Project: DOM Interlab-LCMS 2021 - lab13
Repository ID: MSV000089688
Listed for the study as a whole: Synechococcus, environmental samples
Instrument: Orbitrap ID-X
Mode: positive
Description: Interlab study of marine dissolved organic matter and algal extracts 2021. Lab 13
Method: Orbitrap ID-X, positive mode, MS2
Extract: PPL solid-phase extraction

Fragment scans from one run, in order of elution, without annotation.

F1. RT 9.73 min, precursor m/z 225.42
# TOP [above 50% of base peak]
225.42
# HIGH [20-50%]
100.21, 147.26, 225.37
# MID [5-20%]
57.09, 61.10, 83.17, 143.26, 193.31, 197.35

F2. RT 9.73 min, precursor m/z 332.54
# TOP [above 50% of base peak]
265.41
# HIGH [20-50%]
191.30, 223.35, 233.35, 251.38
# MID [5-20%]
167.24, 205.33, 209.32, 266.41, 297.46

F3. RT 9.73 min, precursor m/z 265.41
# TOP [above 50% of base peak]
135.18, 191.30, 233.35, 265.41
# HIGH [20-50%]
95.14, 107.16, 205.33, 223.35, 225.42, 251.38

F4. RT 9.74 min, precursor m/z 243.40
# TOP [above 50% of base peak]
147.26, 193.31
# HIGH [20-50%]
165.29, 175.29
# MID [5-20%]
81.15, 105.17, 119.20, 211.34, 225.37, 229.37

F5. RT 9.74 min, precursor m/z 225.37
# TOP [above 50% of base peak]
225.42
# HIGH [20-50%]
100.21, 147.26, 225.37
# MID [5-20%]
57.09, 61.10, 83.17, 143.26, 193.31, 197.35

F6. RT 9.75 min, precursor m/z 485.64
# TOP [above 50% of base peak]
485.64
# HIGH [20-50%]
437.61
# MID [5-20%]
95.18, 291.52, 293.54, 377.53, 419.59, 451.64, 469.67, 485.70

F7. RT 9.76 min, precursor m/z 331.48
# TOP [above 50% of base peak]
265.41
# HIGH [20-50%]
191.30, 223.35, 233.35, 251.38
# MID [5-20%]
205.33, 283.43, 297.46, 331.52, 331.57

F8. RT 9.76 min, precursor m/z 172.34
# TOP [above 50% of base peak]
172.34
# HIGH [20-50%]
116.22
# MID [5-20%]
57.13, 60.10, 130.29
# LOW [below 5%]
74.17

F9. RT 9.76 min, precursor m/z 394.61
# TOP [above 50% of base peak]
345.51
# HIGH [20-50%]
261.37, 285.43, 287.41, 303.46, 377.57
# MID [5-20%]
219.32, 259.39, 299.46, 346.52

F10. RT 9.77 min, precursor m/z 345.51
# TOP [above 50% of base peak]
201.33, 285.43, 287.41, 345.51
# HIGH [20-50%]
219.32, 219.36, 259.39, 261.37, 267.40, 345.55

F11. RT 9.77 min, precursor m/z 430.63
# TOP [above 50% of base peak]
321.45, 349.47, 381.53
# HIGH [20-50%]
303.42, 335.48, 353.51, 363.50, 363.54, 395.60, 413.59

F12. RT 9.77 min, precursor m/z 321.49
# TOP [above 50% of base peak]
271.44, 289.47, 321.49
# HIGH [20-50%]
107.19, 173.27, 199.31, 261.41, 289.43, 303.46, 321.52

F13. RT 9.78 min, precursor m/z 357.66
# TOP [above 50% of base peak]
226.44
# MID [5-20%]
227.45, 240.47, 241.47, 242.48, 247.41, 275.44
# LOW [below 5%]
173.54, 293.47

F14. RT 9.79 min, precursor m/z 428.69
# TOP [above 50% of base peak]
165.25, 197.31
# HIGH [20-50%]
214.36, 392.63
# MID [5-20%]
83.13, 95.14, 109.17, 157.24, 254.43, 317.53

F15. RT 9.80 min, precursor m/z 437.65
# TOP [above 50% of base peak]
389.55, 403.58, 403.61, 421.60, 437.61
# HIGH [20-50%]
343.49, 371.52, 375.55, 421.64, 437.65

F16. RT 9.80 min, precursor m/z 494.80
# TOP [above 50% of base peak]
476.77, 494.80
# MID [5-20%]
116.19, 399.58, 427.60, 445.63, 459.66, 459.69, 477.68, 477.78

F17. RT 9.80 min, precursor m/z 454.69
# TOP [above 50% of base peak]
243.40, 387.56, 405.56, 405.59, 419.62, 437.65
# HIGH [20-50%]
359.54, 373.54, 377.53, 437.61

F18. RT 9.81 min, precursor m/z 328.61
# TOP [above 50% of base peak]
172.30
# HIGH [20-50%]
140.25
# MID [5-20%]
95.18, 97.20, 173.31, 328.61

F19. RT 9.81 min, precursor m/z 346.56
# TOP [above 50% of base peak]
201.33, 219.36, 247.38, 279.44
# HIGH [20-50%]
115.15, 229.35, 233.38, 265.41, 346.65
# MID [5-20%]
159.27

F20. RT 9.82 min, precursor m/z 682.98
# TOP [above 50% of base peak]
288.58
# HIGH [20-50%]
173.55, 244.51, 289.58
# MID [5-20%]
81.15, 95.18, 173.54
# LOW [below 5%]
106.19, 219.32

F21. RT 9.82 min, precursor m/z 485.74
# TOP [above 50% of base peak]
485.64
# MID [5-20%]
81.15, 95.18, 121.22, 293.54, 339.57, 419.59, 437.61, 451.64, 469.67

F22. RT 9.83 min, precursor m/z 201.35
# TOP [above 50% of base peak]
81.15, 123.24
# HIGH [20-50%]
67.12, 83.17, 93.16, 133.23, 169.29, 187.32
# MID [5-20%]
55.11, 123.20

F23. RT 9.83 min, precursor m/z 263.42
# TOP [above 50% of base peak]
263.42
# HIGH [20-50%]
161.26, 189.28, 203.31, 203.34, 231.33, 245.40, 263.39
# MID [5-20%]
145.24, 221.37

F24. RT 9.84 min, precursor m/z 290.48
# TOP [above 50% of base peak]
163.27, 195.33, 241.38, 290.58
# HIGH [20-50%]
111.15, 125.18, 135.25, 191.30, 209.32
# MID [5-20%]
121.22

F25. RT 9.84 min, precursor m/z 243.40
# TOP [above 50% of base peak]
147.26, 193.31
# HIGH [20-50%]
105.17, 165.29, 175.29, 229.37
# MID [5-20%]
81.15, 109.17, 119.20, 211.34

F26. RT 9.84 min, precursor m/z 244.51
# TOP [above 50% of base peak]
244.51
# HIGH [20-50%]
62.12
# MID [5-20%]
57.13, 71.16
# LOW [below 5%]
85.19, 148.27, 194.32

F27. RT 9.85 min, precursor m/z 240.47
# TOP [above 50% of base peak]
240.47
# MID [5-20%]
57.13, 95.18, 111.15, 125.18, 135.25, 163.27
# LOW [below 5%]
67.12, 183.36, 209.32

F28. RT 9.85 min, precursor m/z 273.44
# TOP [above 50% of base peak]
163.27
# HIGH [20-50%]
111.15, 121.22, 125.18, 135.25, 145.24, 195.33, 209.32
# MID [5-20%]
67.12, 191.30

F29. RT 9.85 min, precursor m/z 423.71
# TOP [above 50% of base peak]
240.47
# MID [5-20%]
241.48, 423.71

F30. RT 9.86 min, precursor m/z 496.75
# TOP [above 50% of base peak]
401.59, 429.62, 447.61, 447.64, 461.67, 479.67, 479.70, 496.64
# HIGH [20-50%]
415.59, 461.64

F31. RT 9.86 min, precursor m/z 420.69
# TOP [above 50% of base peak]
402.67
# HIGH [20-50%]
134.16, 217.41, 271.50, 420.69
# MID [5-20%]
95.18, 235.44, 403.57, 403.61, 403.67

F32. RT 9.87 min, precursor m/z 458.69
# TOP [above 50% of base peak]
173.54, 291.41, 351.49, 379.51, 393.58, 411.57, 443.64
# HIGH [20-50%]
319.43, 333.46, 393.54

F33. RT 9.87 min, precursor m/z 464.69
# TOP [above 50% of base peak]
371.55, 399.58, 417.57, 417.61, 431.63, 449.63, 449.66
# HIGH [20-50%]
212.33, 339.50, 389.58

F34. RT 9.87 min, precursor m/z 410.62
# TOP [above 50% of base peak]
303.42, 317.45, 317.49, 335.48, 345.51, 363.50, 363.54, 377.57, 395.56, 395.60

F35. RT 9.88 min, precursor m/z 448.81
# TOP [above 50% of base peak]
288.58, 448.81
# HIGH [20-50%]
87.13
# MID [5-20%]
85.11, 289.58, 371.55, 399.58, 417.60, 431.63, 448.65

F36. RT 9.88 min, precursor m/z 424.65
# TOP [above 50% of base peak]
240.47, 241.47
# HIGH [20-50%]
375.52, 375.55, 389.58, 407.57, 407.61, 424.71
# MID [5-20%]
329.50, 357.52

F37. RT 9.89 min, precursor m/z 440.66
# TOP [above 50% of base peak]
345.51, 373.53, 391.56, 405.59, 423.62
# HIGH [20-50%]
285.43, 313.45, 331.48, 363.54, 387.56

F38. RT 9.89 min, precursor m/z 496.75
# TOP [above 50% of base peak]
417.57, 431.60, 431.63, 449.63, 449.66, 463.66, 463.69, 481.68
# HIGH [20-50%]
403.57, 480.77

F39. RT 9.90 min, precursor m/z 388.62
# TOP [above 50% of base peak]
289.43, 321.49
# HIGH [20-50%]
167.24, 191.30, 261.41, 303.46, 353.55
# MID [5-20%]
107.16, 322.49, 339.48

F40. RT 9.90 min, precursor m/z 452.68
# TOP [above 50% of base peak]
357.52, 385.55, 403.58, 417.60, 435.63
# HIGH [20-50%]
343.49, 375.55, 389.58, 435.67, 452.68

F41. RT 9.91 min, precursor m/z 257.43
# TOP [above 50% of base peak]
207.34, 225.37
# HIGH [20-50%]
95.14
# MID [5-20%]
81.15, 97.16, 99.14, 119.20, 147.26, 189.31, 197.35

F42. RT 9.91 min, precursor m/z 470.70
# TOP [above 50% of base peak]
73.14, 145.23
# HIGH [20-50%]
421.60
# MID [5-20%]
343.49, 375.55, 389.55, 403.58, 421.57, 435.63, 453.66

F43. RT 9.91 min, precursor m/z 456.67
# TOP [above 50% of base peak]
389.55, 407.57, 421.60, 421.64, 439.63
# HIGH [20-50%]
347.49, 361.52, 375.52, 379.55, 407.61

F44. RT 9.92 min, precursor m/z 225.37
# TOP [above 50% of base peak]
95.14, 207.34, 225.37
# HIGH [20-50%]
57.09, 81.15, 97.16, 147.26, 184.35, 197.35, 225.42

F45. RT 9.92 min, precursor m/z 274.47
# TOP [above 50% of base peak]
225.37
# HIGH [20-50%]
197.35
# MID [5-20%]
57.09, 95.14, 125.22, 161.29, 179.32, 207.34, 274.55
# LOW [below 5%]
111.15

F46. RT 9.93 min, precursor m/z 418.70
# TOP [above 50% of base peak]
136.20, 418.70
# MID [5-20%]
288.58, 418.77
# LOW [below 5%]
137.20, 251.45

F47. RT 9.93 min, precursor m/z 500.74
# TOP [above 50% of base peak]
173.54, 373.54, 391.56, 401.56, 433.62, 434.62, 451.61, 451.64, 465.67, 500.83

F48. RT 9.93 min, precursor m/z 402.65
# TOP [above 50% of base peak]
303.46, 335.52, 353.51
# HIGH [20-50%]
257.41, 275.40, 285.43, 293.43, 317.49, 335.48, 402.59

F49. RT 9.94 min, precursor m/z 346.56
# TOP [above 50% of base peak]
247.38, 279.44
# HIGH [20-50%]
85.15, 201.33, 219.36, 251.41, 261.41, 265.41
# MID [5-20%]
173.30, 280.44

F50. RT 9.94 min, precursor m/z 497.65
# TOP [above 50% of base peak]
497.65
# HIGH [20-50%]
431.60, 449.63, 463.66
# MID [5-20%]
93.16, 107.19, 149.24, 403.57, 463.69, 481.68

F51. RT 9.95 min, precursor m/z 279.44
# TOP [above 50% of base peak]
279.37
# HIGH [20-50%]
163.24, 201.33, 219.27, 247.38, 279.43
# MID [5-20%]
201.25, 219.36, 229.35, 261.41

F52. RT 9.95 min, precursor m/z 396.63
# TOP [above 50% of base peak]
277.42, 287.41, 293.44, 347.49, 347.53, 361.56, 379.55, 379.59
# HIGH [20-50%]
319.47, 329.50

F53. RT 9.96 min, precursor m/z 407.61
# TOP [above 50% of base peak]
315.47, 361.52, 375.55, 377.53, 393.58
# HIGH [20-50%]
271.40, 299.42, 317.45, 331.48, 333.50

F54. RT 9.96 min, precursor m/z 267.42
# TOP [above 50% of base peak]
123.17, 165.29, 207.34, 235.37, 249.40, 253.39, 267.42
# HIGH [20-50%]
161.29, 183.28, 189.31

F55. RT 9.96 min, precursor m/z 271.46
# TOP [above 50% of base peak]
175.32
# HIGH [20-50%]
95.18, 97.16, 109.21, 135.25, 271.55
# MID [5-20%]
81.15, 93.16, 111.19, 239.40

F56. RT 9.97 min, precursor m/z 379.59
# TOP [above 50% of base peak]
149.21, 203.31, 255.35, 273.38, 287.41, 311.47, 361.56, 363.54, 379.55, 379.59

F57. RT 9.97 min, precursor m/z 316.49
# TOP [above 50% of base peak]
267.42
# HIGH [20-50%]
249.40, 267.39
# MID [5-20%]
123.17, 165.25, 205.33, 221.34, 221.37, 231.37, 249.36

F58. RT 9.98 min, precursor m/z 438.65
# TOP [above 50% of base peak]
329.46, 343.49, 361.52, 371.52, 389.55, 403.58, 421.60, 421.64
# HIGH [20-50%]
371.55, 403.61

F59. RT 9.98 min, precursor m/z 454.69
# TOP [above 50% of base peak]
387.56, 405.56, 405.59, 419.62, 437.65
# HIGH [20-50%]
327.48, 341.51, 345.51, 359.54, 437.61

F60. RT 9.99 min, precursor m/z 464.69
# TOP [above 50% of base peak]
387.56, 415.59, 429.62, 447.65, 447.68
# HIGH [20-50%]
369.54, 397.56, 429.65, 433.62, 464.69

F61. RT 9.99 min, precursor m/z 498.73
# TOP [above 50% of base peak]
498.66
# HIGH [20-50%]
371.52, 431.60, 431.63, 449.63, 449.66, 463.66, 463.69
# MID [5-20%]
93.16, 481.69

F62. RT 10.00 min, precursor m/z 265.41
# TOP [above 50% of base peak]
137.20, 205.33, 265.41
# HIGH [20-50%]
109.17, 123.20, 159.27, 219.36, 237.38, 247.38, 247.41

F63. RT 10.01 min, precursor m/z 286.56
# TOP [above 50% of base peak]
113.17, 268.53
# HIGH [20-50%]
86.15, 286.56
# MID [5-20%]
57.13, 69.10, 100.17, 111.15, 255.41, 269.53

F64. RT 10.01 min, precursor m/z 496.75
# TOP [above 50% of base peak]
89.13, 93.16, 119.20, 133.20, 133.23, 141.21, 147.26, 289.50, 447.64
# HIGH [20-50%]
85.15

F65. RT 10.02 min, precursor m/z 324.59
# TOP [above 50% of base peak]
149.27, 324.59
# MID [5-20%]
107.18, 134.23, 148.26, 187.30, 233.35, 247.38, 289.47, 293.43

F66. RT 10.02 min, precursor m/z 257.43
# TOP [above 50% of base peak]
109.17, 207.34, 225.37
# HIGH [20-50%]
57.09
# MID [5-20%]
95.14, 107.19, 113.17, 161.29, 179.32, 239.40

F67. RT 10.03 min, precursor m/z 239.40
# TOP [above 50% of base peak]
109.17, 207.34
# HIGH [20-50%]
57.09, 93.16, 161.29, 165.25, 179.28, 189.31, 239.40
# MID [5-20%]
133.23

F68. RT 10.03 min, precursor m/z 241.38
# TOP [above 50% of base peak]
139.25, 163.27, 167.27, 191.30, 209.32, 227.35
# HIGH [20-50%]
97.16, 121.22, 145.25, 181.30

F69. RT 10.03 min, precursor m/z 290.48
# TOP [above 50% of base peak]
290.58
# HIGH [20-50%]
227.35
# MID [5-20%]
139.25, 163.27, 167.27, 191.30, 209.32, 241.38, 272.56
# LOW [below 5%]
88.16

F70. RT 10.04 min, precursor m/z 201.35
# TOP [above 50% of base peak]
57.09, 81.15, 123.24
# HIGH [20-50%]
67.12, 95.18, 123.20, 201.33
# MID [5-20%]
151.22, 187.32, 201.29

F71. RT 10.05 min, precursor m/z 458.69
# TOP [above 50% of base peak]
391.56, 409.56, 409.59, 423.62
# HIGH [20-50%]
173.54, 331.48, 349.51, 377.53, 423.66, 441.65

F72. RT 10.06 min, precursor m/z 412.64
# TOP [above 50% of base peak]
303.42, 303.46, 317.49, 335.48, 345.51, 363.50, 363.54, 377.57, 395.56, 395.60

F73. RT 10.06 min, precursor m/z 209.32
# TOP [above 50% of base peak]
97.16, 125.18, 163.27, 191.30, 209.32
# HIGH [20-50%]
79.13, 121.22, 139.25, 145.24, 149.24

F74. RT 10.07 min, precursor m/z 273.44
# TOP [above 50% of base peak]
209.32, 227.35
# HIGH [20-50%]
139.25, 163.27, 167.27, 191.30
# MID [5-20%]
97.16, 121.22, 145.24, 181.30

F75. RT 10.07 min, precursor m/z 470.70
# TOP [above 50% of base peak]
403.57, 421.60, 435.63, 453.66
# HIGH [20-50%]
361.52, 375.55, 389.55, 403.61, 421.57, 435.67

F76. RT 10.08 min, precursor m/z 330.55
# TOP [above 50% of base peak]
263.43
# HIGH [20-50%]
95.14, 221.37, 295.48
# MID [5-20%]
111.15, 217.37, 235.40, 245.40, 264.43, 281.45

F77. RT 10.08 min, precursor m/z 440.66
# TOP [above 50% of base peak]
373.54, 391.56, 405.59, 423.62
# HIGH [20-50%]
313.45, 327.48, 331.48, 345.51, 359.51, 363.54

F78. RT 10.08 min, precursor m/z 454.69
# TOP [above 50% of base peak]
405.59, 419.62, 437.65, 454.73
# HIGH [20-50%]
345.51, 359.54, 373.53, 387.56, 405.56, 436.70

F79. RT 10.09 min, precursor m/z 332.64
# TOP [above 50% of base peak]
332.65
# HIGH [20-50%]
270.55
# MID [5-20%]
88.16, 102.19, 271.55
# LOW [below 5%]
70.13, 314.62

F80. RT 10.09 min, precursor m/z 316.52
# TOP [above 50% of base peak]
249.40, 267.42
# HIGH [20-50%]
221.37, 231.37
# MID [5-20%]
171.29, 185.32, 203.34, 213.34, 239.40, 268.43

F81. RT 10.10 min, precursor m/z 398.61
# TOP [above 50% of base peak]
349.51, 381.57, 398.70
# HIGH [20-50%]
173.54, 289.43, 303.46, 317.45, 321.49, 331.48, 363.54

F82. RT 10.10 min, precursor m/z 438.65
# TOP [above 50% of base peak]
329.46, 361.52, 389.55, 389.58, 403.58, 403.61, 421.60, 421.64
# HIGH [20-50%]
343.49, 371.52

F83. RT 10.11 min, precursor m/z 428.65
# TOP [above 50% of base peak]
333.50, 361.52, 379.55, 393.58, 411.61
# HIGH [20-50%]
181.30, 301.44, 319.47, 347.49, 351.53

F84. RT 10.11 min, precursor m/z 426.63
# TOP [above 50% of base peak]
331.48, 349.51, 377.53, 391.56, 409.59
# HIGH [20-50%]
317.45, 335.48, 345.48, 359.50, 359.54

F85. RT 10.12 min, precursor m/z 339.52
# TOP [above 50% of base peak]
219.36, 233.31, 261.41, 307.46
# HIGH [20-50%]
83.13, 172.31, 233.38, 263.39, 265.37, 289.43

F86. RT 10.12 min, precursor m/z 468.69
# TOP [above 50% of base peak]
373.53, 401.56, 401.59, 419.59, 419.62, 433.62, 433.65, 451.64, 451.68
# HIGH [20-50%]
391.56

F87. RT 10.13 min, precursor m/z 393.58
# TOP [above 50% of base peak]
359.54, 361.52, 377.57, 393.58
# HIGH [20-50%]
255.39, 301.44, 315.47, 333.50, 345.51, 376.56

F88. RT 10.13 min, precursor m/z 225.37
# TOP [above 50% of base peak]
151.26, 165.29, 193.31
# HIGH [20-50%]
81.15, 147.26, 175.29, 225.37, 225.42
# MID [5-20%]
119.20, 133.23

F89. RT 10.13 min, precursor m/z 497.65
# TOP [above 50% of base peak]
449.63, 497.65
# HIGH [20-50%]
119.20, 389.54, 431.60, 431.63, 463.66, 463.69, 481.68, 481.72

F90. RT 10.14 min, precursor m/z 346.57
# TOP [above 50% of base peak]
247.38, 279.44
# HIGH [20-50%]
149.21, 265.41
# MID [5-20%]
201.33, 219.36, 229.35, 248.38, 280.44, 311.49

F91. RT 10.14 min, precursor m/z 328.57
# TOP [above 50% of base peak]
158.27, 159.28
# HIGH [20-50%]
140.25, 141.25, 176.30, 177.31, 311.55
# MID [5-20%]
81.15, 247.38, 263.42

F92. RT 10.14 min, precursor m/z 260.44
# TOP [above 50% of base peak]
193.31, 225.37
# HIGH [20-50%]
147.26, 165.29
# MID [5-20%]
133.23, 151.26, 175.29, 197.35, 211.34, 243.40

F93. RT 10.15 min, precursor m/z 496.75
# TOP [above 50% of base peak]
93.16, 119.20, 133.23, 289.50, 401.59, 429.62, 447.64, 461.67, 479.70
# HIGH [20-50%]
447.61

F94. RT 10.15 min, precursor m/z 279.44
# TOP [above 50% of base peak]
149.21, 247.38, 279.37
# HIGH [20-50%]
219.27, 279.44
# MID [5-20%]
95.18, 201.33, 219.36, 229.35, 265.41

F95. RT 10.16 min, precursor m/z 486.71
# TOP [above 50% of base peak]
419.62, 437.61
# HIGH [20-50%]
359.51, 377.53, 405.56, 419.59, 437.65, 451.64, 451.68, 469.68

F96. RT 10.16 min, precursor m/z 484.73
# TOP [above 50% of base peak]
417.61, 435.60, 435.63, 449.66, 467.69
# HIGH [20-50%]
101.16, 375.52, 389.58, 403.58, 449.70

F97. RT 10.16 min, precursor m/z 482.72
# TOP [above 50% of base peak]
373.53, 415.59, 433.62, 433.65, 447.65, 447.68, 465.67, 482.72
# HIGH [20-50%]
405.59, 415.62

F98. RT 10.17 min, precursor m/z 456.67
# TOP [above 50% of base peak]
391.56, 409.59, 423.62
# HIGH [20-50%]
173.54, 331.48, 359.54, 377.53, 381.57, 391.60, 441.65

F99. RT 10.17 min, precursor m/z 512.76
# TOP [above 50% of base peak]
173.54, 387.56, 405.56, 415.59, 419.62, 447.64, 465.64, 465.67, 479.70, 480.71

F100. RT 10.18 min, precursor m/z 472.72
# TOP [above 50% of base peak]
345.51, 373.53, 391.56, 405.59, 423.59, 423.62
# HIGH [20-50%]
173.54, 195.30, 331.45, 405.56

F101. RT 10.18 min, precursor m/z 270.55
# TOP [above 50% of base peak]
270.55
# MID [5-20%]
57.13, 88.16, 229.37, 239.40
# LOW [below 5%]
70.13, 71.16, 109.21, 147.26, 235.40

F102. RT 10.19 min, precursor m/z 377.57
# TOP [above 50% of base peak]
299.46, 327.48, 345.51, 377.53, 377.57
# HIGH [20-50%]
137.20, 257.41, 285.43, 317.49, 361.52

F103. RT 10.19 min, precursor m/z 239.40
# TOP [above 50% of base peak]
239.40
# HIGH [20-50%]
207.34, 211.38
# MID [5-20%]
67.12, 81.15, 95.18, 109.21, 119.20, 161.29, 179.32

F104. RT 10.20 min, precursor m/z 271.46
# TOP [above 50% of base peak]
239.40, 271.55
# HIGH [20-50%]
235.40
# MID [5-20%]
81.15, 88.16, 95.18, 109.21, 175.32, 211.38, 230.38

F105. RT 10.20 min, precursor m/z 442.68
# TOP [above 50% of base peak]
347.53, 375.55, 393.54, 393.58, 407.61, 425.64
# HIGH [20-50%]
315.47, 343.49, 361.52, 365.52

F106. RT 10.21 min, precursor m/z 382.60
# TOP [above 50% of base peak]
333.50, 347.53, 365.56
# HIGH [20-50%]
259.43, 287.45, 305.44, 305.48, 315.47, 319.51, 333.46

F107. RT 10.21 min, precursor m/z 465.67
# TOP [above 50% of base peak]
371.55, 399.58, 417.60, 431.63, 449.66, 465.67
# HIGH [20-50%]
357.52, 403.61, 417.57, 449.63

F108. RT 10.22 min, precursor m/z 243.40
# TOP [above 50% of base peak]
147.26, 229.37
# HIGH [20-50%]
81.15, 165.29, 175.29
# MID [5-20%]
105.17, 119.20, 123.24, 157.26, 193.31

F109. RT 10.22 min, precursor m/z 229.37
# TOP [above 50% of base peak]
147.26, 229.37
# HIGH [20-50%]
81.15, 105.17, 119.20, 123.24, 157.26, 165.29, 175.29, 211.34

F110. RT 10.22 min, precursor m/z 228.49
# TOP [above 50% of base peak]
147.26
# HIGH [20-50%]
81.15, 105.17, 119.20, 123.24, 157.26, 165.29, 175.29, 211.34, 228.49

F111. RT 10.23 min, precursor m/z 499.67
# TOP [above 50% of base peak]
499.67
# HIGH [20-50%]
95.18
# MID [5-20%]
81.15, 121.22, 149.24, 291.52, 293.54, 323.58, 339.57, 451.64

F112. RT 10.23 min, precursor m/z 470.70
# TOP [above 50% of base peak]
317.46, 470.73
# HIGH [20-50%]
257.38, 285.41, 403.58, 408.62, 421.60
# MID [5-20%]
435.63, 435.67, 453.69

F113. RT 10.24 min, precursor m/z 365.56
# TOP [above 50% of base peak]
306.51, 324.54, 365.56
# HIGH [20-50%]
124.13, 173.54, 287.45, 305.48, 349.51, 349.55, 365.52

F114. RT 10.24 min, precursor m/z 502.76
# TOP [above 50% of base peak]
173.54, 435.63, 453.63, 453.66, 485.70
# HIGH [20-50%]
81.15, 133.23, 287.41, 421.57, 485.73

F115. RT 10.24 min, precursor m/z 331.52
# TOP [above 50% of base peak]
236.41, 264.43, 282.46, 331.52
# HIGH [20-50%]
69.14, 95.18, 109.21, 159.24, 246.40, 283.41

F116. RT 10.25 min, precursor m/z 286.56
# TOP [above 50% of base peak]
268.53
# HIGH [20-50%]
286.56
# MID [5-20%]
86.15, 100.17, 269.53

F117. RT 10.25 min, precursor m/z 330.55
# TOP [above 50% of base peak]
217.37, 235.40, 263.43, 281.45
# HIGH [20-50%]
95.18, 123.20, 151.23, 199.35, 245.40, 313.51

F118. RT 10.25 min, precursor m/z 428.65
# TOP [above 50% of base peak]
331.48, 363.54, 381.53, 381.57, 395.60
# HIGH [20-50%]
261.41, 303.46, 335.52, 349.51, 353.51
